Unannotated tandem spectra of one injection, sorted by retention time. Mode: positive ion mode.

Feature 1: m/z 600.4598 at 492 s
strong (>30%): 600.4606 172.0945
medium (5-30%): 173.0991

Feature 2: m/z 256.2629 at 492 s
strong (>30%): 256.2621
medium (5-30%): 157.1770 160.9479 99.9802 84.0797 234.0223 202.8587 233.9001 251.9149 235.8780 113.0922 197.0091
weak (<5%): 233.9341 139.8474

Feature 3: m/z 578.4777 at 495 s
strong (>30%): 150.1122
medium (5-30%): 165.0898 578.4769 151.1154

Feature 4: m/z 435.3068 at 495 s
strong (>30%): 435.3052
medium (5-30%): 373.2099 302.9680 225.0412 90.9769 301.2230 206.1451 346.7990 354.1980 252.8940 322.7950 400.1564 199.0261 407.1020

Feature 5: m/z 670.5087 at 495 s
strong (>30%): 670.5067 331.2396 329.2417 189.0930 89.0612 222.1517 458.3043
medium (5-30%): 113.1324 601.4705 133.0829 222.0184 175.1315 578.0397 446.1249

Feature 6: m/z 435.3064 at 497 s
strong (>30%): 435.3075 374.7438 331.1924 301.2299
medium (5-30%): 162.9059 267.1028 179.0362 433.2635 203.9360 252.8781 321.8562 158.8864 392.8134 180.9726

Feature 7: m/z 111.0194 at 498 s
strong (>30%): 109.0187 100.0100 88.0018 97.0062 102.1124
medium (5-30%): 91.9408 111.0193 109.1151 98.0160

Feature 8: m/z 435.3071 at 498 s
strong (>30%): 435.3098
medium (5-30%): 213.0001 223.2612 177.0044 420.3770 188.9973 371.2231 395.2284 320.8654 331.1345 168.0460 377.1066 388.8575 206.8964

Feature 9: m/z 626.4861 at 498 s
strong (>30%): 626.4797 161.1194 136.1250 223.1454
medium (5-30%): 498.7523 169.8833 380.3177 310.8667 297.9163 312.7554 133.0867 141.1670 578.4698 107.9635

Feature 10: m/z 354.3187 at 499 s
strong (>30%): 354.3160 331.2953 77.0141 97.0461 177.1711 149.0937 352.3185
medium (5-30%): 350.3212 314.2937 95.0180 89.0388 305.9963 115.0371 332.3004

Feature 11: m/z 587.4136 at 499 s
strong (>30%): 587.4122
medium (5-30%): 147.0013 435.3239 330.2452 584.4550 233.0227 297.8580 80.9484 219.1749 213.0291 220.1797 424.7415 551.3779 217.0141

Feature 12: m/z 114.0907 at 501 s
strong (>30%): 114.0902
medium (5-30%): 101.5065 85.4487 99.3113 104.7508

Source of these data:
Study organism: Homo sapiens
Instrument: maXis
Material: personal beauty product
Method: UPLC-Q-TOF maXis positive mode
Data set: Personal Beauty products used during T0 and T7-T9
